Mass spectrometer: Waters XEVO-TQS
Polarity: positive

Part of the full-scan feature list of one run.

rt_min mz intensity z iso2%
18.97 142.058 4.6e6 - -
18.97 207.936 3.7e6 - -
18.97 140.969 3.5e6 - -
18.97 212.033 3.2e6 - -
19.02 81.363 5.5e6 - -
19.02 154.094 4.2e6 - -
19.02 227.206 4.1e6 - -
19.02 192.187 3.6e6 - -
19.07 207.296 4.6e6 - -
19.07 251.853 4.5e6 - -
19.07 146.603 4.3e6 - -
19.07 226.886 3.9e6 - -
19.07 228.294 3.7e6 - -
19.07 141.225 3.6e6 - -
19.07 227.782 3.6e6 - -
19.07 210.304 3.0e6 - -
19.13 206.975 5.1e6 - -
19.13 122.403 4.7e6 - -
19.13 312.478 4.5e6 - -
19.18 154.222 4.3e6 - -
19.18 274.708 4.0e6 - -
19.18 210.048 3.9e6 - -
19.18 195.260 3.6e6 - -
19.18 204.671 3.4e6 - -
19.18 153.070 3.2e6 - -
19.18 199.357 3.1e6 - -
19.23 224.197 5.2e6 - -
19.23 209.792 5.1e6 - -
19.23 164.722 4.8e6 - -
19.23 227.078 4.8e6 - -
19.23 208.000 4.2e6 - -
19.23 97.945 4.1e6 - -
19.23 227.142 4.1e6 - -
19.23 181.367 3.8e6 - -
19.23 276.052 3.7e6 - -
19.23 222.916 3.5e6 - -
19.23 119.906 2.9e6 - -
19.28 201.150 4.8e6 - -
19.28 167.603 4.3e6 - -
19.28 295.257 3.8e6 - -
